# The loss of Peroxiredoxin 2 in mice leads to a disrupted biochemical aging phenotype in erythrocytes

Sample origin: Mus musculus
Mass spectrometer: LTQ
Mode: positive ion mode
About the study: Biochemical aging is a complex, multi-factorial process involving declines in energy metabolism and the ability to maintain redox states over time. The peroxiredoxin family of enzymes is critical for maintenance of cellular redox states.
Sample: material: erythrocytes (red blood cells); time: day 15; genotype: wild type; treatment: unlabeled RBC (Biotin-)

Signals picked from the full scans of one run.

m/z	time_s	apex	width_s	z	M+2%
599.5	284	8.8e4	2	-	-
592.8	284	6.4e4	2	-	-
104.2	284	6.3e4	2	-	-
454.0	284	4.4e4	8	1	-
826.3	284	3.9e4	2	-	-
589.3	284	3.3e4	2	-	-
505.3	284	2.8e4	2	-	-
432.4	284	1.8e4	2	-	-
319.1	284	1.6e4	2	-	-
304.1	284	1.6e4	7	-	-
735.3	284	1.6e4	2	-	-
375.4	284	1.5e4	6	-	-
731.9	284	1.4e4	2	-	-
346.4	284	1.4e4	2	-	-
362.3	284	1.3e4	3	-	-
345.3	284	1.2e4	10	-	-
428.1	284	1.2e4	4	-	-
484.2	285	8.5e4	2	1	-
598.1	285	6.8e4	2	-	-
751.5	285	6.2e4	2	-	-
495.5	285	1.9e4	4	-	-
524.0	285	1.5e4	3	-	-
276.2	285	1.4e4	3	-	-
311.3	285	1.3e4	5	-	-
367.3	285	1.3e4	10	-	-
618.3	285	9.1e4	1	-	-
771.3	285	8.6e4	2	1	-
606.9	285	8.3e4	2	1	-
610.2	285	7.6e4	2	-	-
766.8	285	7.3e4	2	-	-
615.9	285	6.3e4	3	-	-
758.2	285	3.9e4	2	-	-
753.9	285	2.6e4	2	-	-
522.2	285	2.4e4	2	-	-
503.3	285	2.3e4	3	-	-
514.4	285	2.3e4	3	-	-
413.0	285	1.9e4	2	-	-
274.2	285	1.8e4	3	-	-
757.3	285	1.6e4	2	-	-
303.3	285	1.6e4	9	-	-
619.2	286	9.3e4	2	-	-
513.1	286	3.1e4	2	-	-
398.2	286	2.0e4	4	-	-
519.4	286	1.6e4	1	-	-
529.4	286	7.1e4	2	-	-
769.1	286	7.0e4	3	-	-
784.5	286	6.7e4	2	1	-
780.2	286	5.4e4	1	-	-
778.5	286	3.5e4	2	-	-
517.7	286	3.0e4	4	1	-
532.1	286	7.8e4	2	1	-
536.6	286	7.5e4	2	-	-
533.5	286	6.2e4	2	-	-
537.8	286	5.5e4	2	-	-
524.7	286	3.1e4	2	-	-
412.6	286	2.4e4	3	-	-
360.4	286	1.7e4	3	-	-
188.1	287	7.2e4	2	-	-
539.7	287	5.2e4	3	-	-
307.2	287	5.2e4	2	1	-
315.2	287	4.6e4	2	-	-
541.0	287	3.6e4	1	-	-
802.2	287	3.5e4	2	-	-
329.3	287	2.8e4	4	-	-
193.1	287	2.7e4	8	-	-
314.5	287	1.4e4	4	-	-
812.2	287	6.3e4	4	1	-
547.6	287	5.7e4	3	-	-
552.9	287	5.4e4	5	-	-
821.7	287	5.1e4	3	-	-
260.1	287	3.6e4	2	-	-
824.8	287	3.5e4	2	-	-
416.5	287	1.5e4	4	-	-
948.0	287	1.4e4	5	-	-
828.2	288	8.3e4	2	1	-
547.2	288	8.3e4	3	-	-
562.7	288	6.7e4	2	-	-
676.7	288	6.5e4	2	-	-
833.0	288	6.0e4	2	1	-
820.3	288	3.5e4	2	-	-
681.1	288	9.2e4	3	-	-
855.1	288	8.3e4	3	1	-
559.7	288	6.2e4	2	-	-
842.0	288	5.7e4	2	-	-
843.9	288	5.4e4	2	-	-
831.0	288	4.8e4	2	-	-
846.1	288	3.8e4	3	-	-
258.1	288	2.5e4	12	-	-
305.4	288	1.4e4	2	-	-
331.4	288	1.3e4	4	-	-
362.9	288	1.1e4	4	-	-
244.2	288	9.3e4	2	-	-
873.3	288	8.9e4	2	-	-
255.4	288	6.4e4	4	-	-
272.2	288	4.9e4	2	-	-
836.1	288	4.8e4	2	-	-
862.6	288	4.8e4	2	-	-
410.0	288	3.0e4	7	-	-
266.3	288	2.2e4	2	-	-
879.4	289	7.1e4	2	-	-
877.3	289	6.1e4	2	-	-
147.2	289	5.0e4	97	-	-
867.0	289	4.0e4	2	-	-
858.3	289	2.5e4	3	-	-
404.4	289	1.1e4	2	-	-
890.9	289	3.9e4	2	-	-
524.1	289	3.2e4	3	-	-
513.0	289	2.1e4	2	-	-
899.1	290	7.4e4	2	-	-
543.5	290	6.9e4	2	-	-
531.9	290	6.4e4	2	-	-
912.5	290	5.1e4	2	-	-
530.2	290	3.7e4	2	-	-
519.4	290	3.2e4	2	-	-
920.0	290	2.4e4	2	-	-
544.0	290	9.9e4	3	1	-
742.3	290	9.7e4	2	-	-
540.3	290	7.9e4	2	-	-
536.7	290	6.2e4	2	-	-
538.1	290	5.0e4	2	-	-
528.0	290	4.4e4	1	-	-
932.0	290	4.3e4	2	-	-
920.9	290	3.0e4	2	-	-
282.2	290	2.1e4	7	-	-
105.1	290	1.5e4	5	-	-
555.5	290	9.2e4	2	-	-
556.3	290	8.8e4	2	-	-
228.2	290	8.0e4	2	-	-
775.4	290	7.5e4	3	-	-
950.6	290	7.3e4	1	-	-
534.4	290	5.2e4	2	-	-
965.5	290	2.7e4	2	-	-
773.4	291	9.0e4	2	-	-
793.3	291	7.8e4	2	-	-
785.3	291	7.7e4	2	1	-
553.3	291	7.3e4	2	-	-
558.2	291	5.6e4	3	-	-
970.8	291	5.2e4	2	-	-
969.0	291	4.8e4	2	-	-
757.6	291	2.9e4	2	-	-
961.3	291	2.0e4	2	-	-
565.6	291	9.7e4	2	-	-
664.8	291	8.9e4	2	-	-
784.4	291	8.8e4	2	-	-
777.6	291	8.2e4	1	-	-
557.4	291	7.6e4	2	-	-
572.6	291	7.4e4	2	-	-
571.8	291	7.1e4	2	-	-
804.2	291	4.9e4	2	-	-
772.6	291	4.7e4	3	-	-
177.0	291	4.5e4	94	-	-
992.3	291	4.1e4	2	-	-
548.2	291	3.2e4	3	-	-
874.9	291	1.4e4	4	-	-
156.2	291	1.1e4	11	-	-
595.4	292	8.2e4	2	-	-
590.9	292	8.0e4	2	-	-
808.1	292	7.0e4	2	1	-
813.1	292	5.8e4	3	-	-
701.0	292	4.8e4	4	-	-
526.2	292	4.8e4	4	-	-
795.0	292	4.0e4	3	-	-
154.2	292	1.3e4	4	-	-
842.5	292	9.4e4	2	-	-
708.1	292	9.1e4	1	-	-
719.9	292	8.3e4	2	-	-
832.0	292	8.2e4	2	-	-
851.5	292	8.0e4	1	-	-
825.2	292	7.4e4	2	-	-
592.0	292	7.3e4	2	-	-
702.1	292	7.1e4	2	-	-
603.6	292	6.9e4	2	-	-
602.3	292	6.8e4	2	-	-
837.3	292	5.8e4	2	-	-
841.8	292	5.8e4	1	-	-
846.3	292	5.0e4	2	-	-
684.6	292	4.8e4	4	-	-
849.5	292	4.2e4	2	1	-
831.5	292	3.1e4	5	-	-
702.8	292	2.6e4	2	-	-
461.3	292	2.5e4	3	-	-
710.0	292	2.1e4	2	-	-
704.2	292	8.8e4	2	-	-
626.3	292	7.3e4	3	-	-
733.9	292	6.6e4	2	1	-
626.9	292	5.6e4	2	-	-
720.6	292	4.9e4	2	-	-
459.3	292	3.6e4	2	-	-
597.5	292	3.4e4	4	-	-
649.9	292	3.1e4	3	-	-
826.8	292	2.9e4	4	-	-
863.4	292	2.5e4	2	-	-
867.2	292	2.3e4	2	-	-
562.2	293	8.2e4	2	-	-
633.0	293	7.3e4	2	-	-
770.0	293	2.2e4	2	-	-
566.2	293	2.1e4	1	-	-
609.6	293	2.8e4	2	-	-
119.1	293	1.4e4	5	-	-
435.1	293	1.2e4	3	-	-
